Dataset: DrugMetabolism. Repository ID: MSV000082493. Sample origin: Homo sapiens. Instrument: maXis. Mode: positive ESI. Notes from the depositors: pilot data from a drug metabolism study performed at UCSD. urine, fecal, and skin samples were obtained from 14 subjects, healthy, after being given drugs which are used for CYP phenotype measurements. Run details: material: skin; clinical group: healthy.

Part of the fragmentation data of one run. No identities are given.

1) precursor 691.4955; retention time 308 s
major (over 25%): m/z 691.495
minor (up to 25%): m/z 689.432, 689.469, 631.418, 451.267, 688.471, 227.143, 571.304, 365.148, 689.392

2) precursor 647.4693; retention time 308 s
major (over 25%): m/z 647.471
minor (up to 25%): m/z 644.440, 337.102, 645.401, 645.443, 439.356, 395.377, 177.117, 481.182, 225.109

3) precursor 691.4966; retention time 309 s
major (over 25%): m/z 691.496
minor (up to 25%): m/z 689.460, 688.474, 510.414, 516.309, 512.418, 642.361, 672.456, 688.413, 511.518

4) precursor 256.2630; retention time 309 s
major (over 25%): m/z 256.266
minor (up to 25%): m/z 161.131, 165.168, 145.064, 239.123, 141.094, 237.223, 97.086, 239.234, 190.004

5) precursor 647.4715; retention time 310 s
major (over 25%): m/z 647.469
minor (up to 25%): m/z 337.102, 645.438, 439.362, 457.371, 645.352, 627.421, 645.302, 644.396, 644.471

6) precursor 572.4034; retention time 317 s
major (over 25%): m/z 569.399, 186.126, 570.414, 215.140, 175.130
minor (up to 25%): m/z 506.342, 291.220, 371.236, 199.005, 209.112

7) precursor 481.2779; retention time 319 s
major (over 25%): m/z 481.278
minor (up to 25%): m/z 443.355, 461.362, 425.341, 444.364, 479.368, 426.341, 479.344, 401.350, 415.354

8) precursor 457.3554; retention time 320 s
major (over 25%): m/z 457.352
minor (up to 25%): m/z 439.359, 199.020, 421.349, 455.359, 422.352, 217.034, 440.361, 437.355, 455.316

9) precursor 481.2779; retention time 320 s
major (over 25%): m/z 481.279, 479.261, 443.355
minor (up to 25%): m/z 479.363, 207.096, 423.196, 426.347, 425.347, 462.378, 121.099

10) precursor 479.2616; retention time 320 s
major (over 25%): m/z 479.263, 207.094
minor (up to 25%): m/z 423.193, 443.352, 461.355, 413.379, 477.343, 123.113, 167.064, 461.289

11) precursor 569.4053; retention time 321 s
major (over 25%): m/z 569.403
minor (up to 25%): m/z 567.367, 117.087, 185.114, 566.002, 219.071, 395.244, 353.251, 566.889, 567.001

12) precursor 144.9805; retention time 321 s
major (over 25%): m/z 121.962, 144.980
minor (up to 25%): m/z 131.958, 123.963

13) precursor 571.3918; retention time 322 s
major (over 25%): m/z 569.400, 569.343
minor (up to 25%): m/z 214.138, 185.117, 156.092, 245.103, 569.302, 81.028, 244.167, 247.032

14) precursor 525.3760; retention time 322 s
major (over 25%): m/z 525.380, 523.361
minor (up to 25%): m/z 523.599, 522.609, 225.255, 253.206, 251.053, 295.198, 449.242, 89.054

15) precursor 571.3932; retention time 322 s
major (over 25%): m/z 569.403, 569.322, 571.401
minor (up to 25%): m/z 115.072, 185.118, 568.320, 261.111, 85.094, 97.071, 427.263

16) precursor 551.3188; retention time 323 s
major (over 25%): m/z 551.320
minor (up to 25%): m/z 549.374, 549.308, 477.250, 548.357, 261.112, 478.238, 470.328, 421.183, 549.273

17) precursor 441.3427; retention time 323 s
major (over 25%): m/z 281.255, 111.113, 191.177, 261.210, 320.238, 203.181, 423.295, 423.346, 439.240, 367.695

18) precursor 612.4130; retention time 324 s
major (over 25%): m/z 612.410
minor (up to 25%): m/z 609.421, 411.359, 609.338, 610.410, 610.364, 610.577, 609.492, 421.350, 485.295

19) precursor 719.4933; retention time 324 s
major (over 25%): m/z 719.491, 717.517
minor (up to 25%): m/z 717.472, 716.406, 715.500, 716.446, 365.135, 155.105, 337.258, 715.463

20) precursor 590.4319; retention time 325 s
major (over 25%): m/z 587.418, 117.086, 233.175, 108.083, 588.406
minor (up to 25%): m/z 175.131, 291.218, 115.072, 166.126, 157.121

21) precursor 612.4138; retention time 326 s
major (over 25%): m/z 612.413
minor (up to 25%): m/z 283.268, 609.472, 609.411, 610.419, 284.268, 610.583, 439.355, 317.172, 610.504

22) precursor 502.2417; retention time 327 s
major (over 25%): m/z 502.243, 499.346, 499.369, 500.378
minor (up to 25%): m/z 500.340, 402.195, 307.226, 499.241, 443.314, 463.320

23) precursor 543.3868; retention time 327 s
major (over 25%): m/z 543.384
minor (up to 25%): m/z 541.416, 540.425, 540.374, 89.055, 340.321, 541.358, 540.542, 453.280, 173.124

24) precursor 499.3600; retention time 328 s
major (over 25%): m/z 499.361
minor (up to 25%): m/z 497.360, 307.232, 123.077, 481.354, 483.360, 245.142, 109.098, 279.227, 479.344

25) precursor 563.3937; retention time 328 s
major (over 25%): m/z 207.135, 563.390, 267.156, 165.087, 560.426, 251.126, 561.415
minor (up to 25%): m/z 298.137, 561.379, 337.234

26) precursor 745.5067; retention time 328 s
major (over 25%): m/z 745.509
minor (up to 25%): m/z 743.476, 743.521, 742.493, 743.972, 337.102, 345.195, 742.419, 743.360, 283.154

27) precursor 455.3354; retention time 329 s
major (over 25%): m/z 455.337, 453.332
minor (up to 25%): m/z 437.343, 439.354, 438.337, 85.096, 452.321, 109.098, 343.222, 357.240

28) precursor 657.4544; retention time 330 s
major (over 25%): m/z 657.454
minor (up to 25%): m/z 655.447, 655.358, 303.143, 597.378, 654.439, 309.280, 397.204, 619.437, 654.492

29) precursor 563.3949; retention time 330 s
major (over 25%): m/z 207.134, 563.394
minor (up to 25%): m/z 267.153, 560.419, 298.139, 251.127, 165.087, 249.148, 207.096, 561.376

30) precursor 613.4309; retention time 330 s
major (over 25%): m/z 613.429
minor (up to 25%): m/z 611.463, 611.415, 610.573, 611.904, 611.359, 372.105, 371.095, 611.557, 327.220
